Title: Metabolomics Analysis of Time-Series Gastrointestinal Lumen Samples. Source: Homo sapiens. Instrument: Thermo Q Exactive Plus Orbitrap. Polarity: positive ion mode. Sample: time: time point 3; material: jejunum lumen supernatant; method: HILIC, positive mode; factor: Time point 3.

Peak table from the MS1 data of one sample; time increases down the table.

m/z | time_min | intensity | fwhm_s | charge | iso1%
431.3852 | 6.60 | 3.5e5 | 27 | - | -
612.3764 | 6.60 | 2.4e5 | 2 | - | -
584.3446 | 6.61 | 1.3e6 | 2 | 1 | 33
139.1233 | 6.61 | 9.8e5 | 17 | - | -
453.2143 | 6.61 | 9.1e5 | 2 | 1 | 29
498.2845 | 6.61 | 3.6e5 | 2 | - | -
164.1286 | 6.61 | 3.1e5 | 4 | - | -
144.9825 | 6.63 | 1.3e6 | 14 | - | -
630.4229 | 6.63 | 8.2e5 | 3 | 1 | 38
479.2875 | 6.63 | 3.2e5 | 2 | - | -
118.0865 | 6.64 | 1.7e6 | 14 | - | -
598.3228 | 6.64 | 9.2e5 | 3 | 1 | 36
88.1123 | 6.64 | 6.4e5 | 9 | - | -
476.1927 | 6.64 | 4.5e5 | 2 | 1 | 31
691.3005 | 6.64 | 4.2e5 | 2 | 1 | 49
544.3069 | 6.64 | 4.1e5 | 3 | 1 | 30
346.2343 | 6.64 | 3.7e5 | 2 | - | -
601.3366 | 6.64 | 3.4e5 | 2 | - | -
634.3942 | 6.64 | 3.0e5 | 3 | - | -
583.3253 | 6.64 | 2.5e5 | 2 | - | -
145.1339 | 6.65 | 3.8e5 | 2 | - | -
442.2671 | 6.66 | 6.9e5 | 4 | 1 | 19
394.2346 | 6.66 | 5.5e5 | 2 | - | -
665.3789 | 6.67 | 2.0e6 | 3 | 1 | 37
687.3605 | 6.67 | 3.4e5 | 2 | 1 | 35
450.1772 | 6.67 | 3.2e5 | 3 | - | -
252.0346 | 6.67 | 2.3e5 | 3 | - | -
111.0921 | 6.67 | 1.5e6 | 3 | - | -
755.4471 | 6.67 | 9.7e5 | 3 | 1 | 45
777.4292 | 6.67 | 4.6e5 | 3 | 1 | 49
101.0793 | 6.68 | 5.6e5 | 74 | - | -
214.0711 | 6.68 | 2.5e5 | 33 | - | -
127.0505 | 6.69 | 4.4e5 | 5 | - | -
88.0759 | 6.70 | 2.6e6 | 15 | - | -
336.1927 | 6.70 | 2.3e6 | 2 | 1 | 17
316.2240 | 6.70 | 2.1e6 | 3 | 1 | 15
471.3302 | 6.70 | 7.3e5 | 4 | - | -
358.1747 | 6.70 | 5.3e5 | 3 | 1 | 25
542.2909 | 6.70 | 4.5e5 | 3 | 1 | 32
150.1129 | 6.70 | 4.2e5 | 3 | - | -
451.2329 | 6.70 | 3.7e5 | 4 | - | -
374.2773 | 6.70 | 2.7e5 | 4 | - | -
118.0654 | 6.71 | 2.6e6 | 5 | - | -
435.2589 | 6.71 | 2.3e6 | 4 | 1 | 21
458.3348 | 6.71 | 4.4e5 | 4 | 1 | 25
229.1553 | 6.71 | 3.5e5 | 3 | - | -
338.2063 | 6.71 | 2.5e5 | 3 | - | -
102.1280 | 6.72 | 8.5e5 | 9 | - | -
77.0388 | 6.72 | 1.6e6 | 6 | - | -
406.1143 | 6.72 | 6.4e5 | 2 | 1 | 17
457.3143 | 6.72 | 4.1e5 | 4 | - | -
389.2193 | 6.72 | 3.1e5 | 2 | - | -
380.2187 | 6.73 | 3.5e5 | 2 | - | -
575.2626 | 6.74 | 3.0e5 | 4 | 1 | 42
334.1804 | 6.74 | 2.3e5 | 3 | - | -
254.1618 | 6.75 | 3.0e5 | 2 | - | -
496.3276 | 6.76 | 9.7e5 | 2 | 1 | 34
302.2082 | 6.76 | 5.4e5 | 2 | 1 | 15
115.1233 | 6.76 | 5.1e5 | 17 | - | -
595.2911 | 6.76 | 3.1e5 | 3 | 1 | 36
541.3861 | 6.76 | 2.4e5 | 2 | 1 | 12
518.3097 | 6.76 | 2.3e5 | 2 | - | -
329.1504 | 6.77 | 9.9e5 | 3 | 1 | 17
88.1123 | 6.77 | 5.7e5 | 5 | - | -
594.2939 | 6.77 | 4.9e5 | 2 | - | -
309.1928 | 6.77 | 4.3e5 | 3 | - | -
323.2085 | 6.77 | 3.3e5 | 2 | - | -
287.1374 | 6.78 | 6.3e5 | 3 | 1 | 17
77.0387 | 6.79 | 1.5e6 | 8 | 1 | 8
450.1770 | 6.79 | 8.3e5 | 2 | 1 | 23
214.1468 | 6.79 | 6.1e5 | 31 | 1 | 13
580.3355 | 6.79 | 3.5e5 | 3 | 1 | 38
495.3186 | 6.79 | 2.7e5 | 2 | - | -
102.1280 | 6.80 | 8.4e5 | 2 | - | -
72.0809 | 6.80 | 4.9e5 | 2 | - | -
461.3347 | 6.80 | 3.0e5 | 3 | - | -
118.0654 | 6.80 | 2.5e6 | 5 | - | -
253.1530 | 6.80 | 8.5e5 | 4 | 1 | 11
275.2086 | 6.80 | 5.2e5 | 4 | 1 | 12
160.1336 | 6.80 | 4.0e5 | 6 | 1 | 6
504.2086 | 6.81 | 3.1e5 | 4 | 1 | 27
289.2243 | 6.81 | 2.8e5 | 4 | - | -
368.1615 | 6.82 | 6.5e5 | 3 | 1 | 22
88.1123 | 6.82 | 5.7e5 | 4 | - | -
118.0654 | 6.83 | 2.1e6 | 3 | - | -
214.0807 | 6.83 | 1.0e6 | 6 | - | -
257.2270 | 6.83 | 3.1e5 | 3 | - | -
118.0865 | 6.84 | 2.3e6 | 15 | - | -
511.3755 | 6.84 | 1.5e6 | 2 | 1 | 37
102.1280 | 6.84 | 1.0e6 | 4 | - | -
555.3589 | 6.84 | 5.3e5 | 2 | 2 | 42
495.3804 | 6.84 | 4.8e5 | 2 | 1 | 29
459.2613 | 6.84 | 4.5e5 | 8 | 1 | 25
516.2755 | 6.84 | 3.1e5 | 2 | - | -
80.9480 | 6.84 | 2.4e5 | 3 | - | -
513.3006 | 6.85 | 6.2e5 | 2 | 1 | 29
115.1233 | 6.85 | 6.2e5 | 5 | 1 | 10
334.1804 | 6.85 | 2.7e5 | 2 | - | -
336.1927 | 6.86 | 1.0e6 | 2 | 1 | 14
302.2082 | 6.86 | 4.1e5 | 3 | 1 | 8
611.2878 | 6.87 | 3.0e5 | 2 | 1 | 37
518.2984 | 6.87 | 4.0e5 | 3 | 1 | 27
214.0345 | 6.88 | 5.0e5 | 4 | 1 | 13
713.0688 | 6.88 | 2.7e5 | 6 | 1 | 9
524.2551 | 6.91 | 6.8e5 | 2 | 1 | 23
450.1770 | 6.93 | 2.4e6 | 2 | 1 | 27
118.0654 | 6.93 | 2.4e6 | 2 | - | -
366.2033 | 6.93 | 1.7e6 | 2 | 1 | 20
88.1123 | 6.93 | 5.9e5 | 11 | - | -
84.9114 | 6.93 | 5.7e5 | 4 | - | -
332.2190 | 6.93 | 5.4e5 | 3 | 1 | 16
415.1963 | 6.93 | 4.7e5 | 3 | 1 | 20
511.2849 | 6.93 | 2.4e5 | 3 | - | -
139.1233 | 6.93 | 1.9e6 | 9 | - | -
359.2298 | 6.93 | 9.8e5 | 2 | 1 | 13
158.1180 | 6.93 | 9.4e5 | 3 | 1 | 7
572.3450 | 6.93 | 2.6e5 | 1 | 1 | 32
511.3756 | 6.94 | 1.1e6 | 2 | 1 | 32
495.3804 | 6.94 | 5.9e5 | 2 | 1 | 31
275.1247 | 6.94 | 3.0e5 | 2 | - | -
606.4239 | 6.94 | 2.9e5 | 3 | 1 | 39
383.4006 | 6.94 | 2.6e5 | 2 | - | -
431.3851 | 6.95 | 2.7e5 | 3 | 1 | 15
102.1280 | 6.96 | 1.1e6 | 9 | - | -
120.0810 | 6.96 | 2.3e5 | 3 | - | -
88.0759 | 6.97 | 2.5e6 | 6 | - | -
115.1233 | 6.97 | 8.8e5 | 10 | - | -
507.2828 | 6.97 | 4.9e5 | 2 | 1 | 26
249.0618 | 6.97 | 4.3e5 | 3 | - | -
100.1123 | 6.97 | 4.3e5 | 23 | - | -
289.0019 | 6.97 | 3.7e5 | 2 | - | -
243.0537 | 6.97 | 1.2e6 | 3 | 1 | 13
146.0604 | 6.97 | 8.1e5 | 3 | - | -
459.2613 | 6.97 | 8.1e5 | 5 | 1 | 31
159.0920 | 6.97 | 7.0e5 | 3 | - | -
206.0951 | 6.97 | 4.4e5 | 3 | - | -
144.0811 | 6.97 | 4.1e5 | 3 | - | -
132.0811 | 6.97 | 3.8e5 | 3 | - | -
431.1700 | 6.97 | 3.8e5 | 3 | - | -
529.2646 | 6.97 | 3.3e5 | 2 | - | -
130.0655 | 6.97 | 3.1e5 | 3 | - | -
417.2382 | 6.98 | 2.2e6 | 2 | 1 | 22
121.0844 | 6.98 | 1.4e6 | 1 | - | -
194.1088 | 6.98 | 1.3e6 | 2 | - | -
416.2317 | 6.98 | 6.4e5 | 2 | - | -
146.9807 | 6.98 | 3.1e5 | 46 | - | -
670.4082 | 6.98 | 3.1e5 | 3 | 1 | 36
234.1236 | 6.98 | 3.1e5 | 2 | - | -
211.1355 | 6.98 | 2.8e5 | 2 | - | -
488.2995 | 6.98 | 2.3e5 | 4 | 1 | 40
387.2613 | 6.99 | 1.7e6 | 2 | 1 | 19
196.1220 | 6.99 | 1.2e6 | 2 | 1 | 12
235.1299 | 6.99 | 9.9e5 | 2 | - | -
131.1182 | 6.99 | 7.5e5 | 2 | - | -
114.0917 | 6.99 | 5.8e5 | 46 | - | -
302.1509 | 6.99 | 5.1e5 | 3 | - | -
251.1041 | 6.99 | 3.7e5 | 2 | - | -
584.3089 | 6.99 | 3.0e5 | 2 | - | -
465.2177 | 6.99 | 2.7e5 | 2 | - | -
77.0388 | 7.00 | 1.5e6 | 26 | - | -
381.2115 | 7.00 | 1.4e6 | 2 | 1 | 13
402.2009 | 7.00 | 1.4e6 | 2 | 1 | 20
131.0495 | 7.00 | 1.1e6 | 2 | - | -
149.0602 | 7.00 | 9.3e5 | 3 | - | -
263.1397 | 7.00 | 7.5e5 | 4 | 1 | 22
316.2239 | 7.00 | 6.8e5 | 3 | 1 | 10
107.0494 | 7.00 | 6.6e5 | 2 | - | -
631.3972 | 7.00 | 5.9e5 | 2 | 1 | 44
167.0836 | 7.00 | 5.7e5 | 2 | - | -
214.0317 | 7.00 | 5.5e5 | 6 | - | -
91.0544 | 7.00 | 5.1e5 | 2 | - | -
438.2718 | 7.00 | 5.0e5 | 2 | - | -
418.1749 | 7.00 | 4.0e5 | 4 | - | -
424.2567 | 7.00 | 3.0e5 | 3 | - | -
79.0544 | 7.00 | 2.7e5 | 2 | - | -
173.1307 | 7.01 | 2.4e6 | 2 | - | -
354.2009 | 7.01 | 1.2e6 | 2 | 1 | 12
522.2936 | 7.01 | 9.4e5 | 2 | - | -
127.1251 | 7.01 | 9.1e5 | 2 | - | -
786.4740 | 7.01 | 5.6e5 | 2 | - | -
472.2563 | 7.01 | 3.7e5 | 3 | - | -
425.2761 | 7.01 | 2.8e5 | 2 | - | -
615.4015 | 7.01 | 2.6e5 | 2 | - | -
109.0922 | 7.01 | 2.5e5 | 2 | - | -
112.0507 | 7.01 | 8.9e5 | 1 | - | -
346.2347 | 7.01 | 7.8e5 | 2 | 1 | 25
334.1803 | 7.01 | 7.7e5 | 2 | - | -
244.0935 | 7.02 | 1.9e6 | 2 | 1 | 10
614.3313 | 7.02 | 1.1e6 | 3 | 1 | 32
407.2276 | 7.02 | 9.0e5 | 2 | - | -
636.3132 | 7.02 | 7.9e5 | 2 | 1 | 38
484.3142 | 7.03 | 4.9e5 | 2 | - | -
370.1755 | 7.03 | 4.3e5 | 4 | - | -
88.0759 | 7.04 | 2.4e6 | 2 | - | -
292.1749 | 7.04 | 9.3e5 | 2 | 2 | 33
423.2015 | 7.04 | 7.7e5 | 2 | - | -
282.0495 | 7.04 | 7.4e5 | 2 | - | -
302.2082 | 7.04 | 6.2e5 | 2 | - | -
397.1858 | 7.04 | 5.5e5 | 4 | - | -
135.1019 | 7.04 | 5.1e5 | 16 | - | -
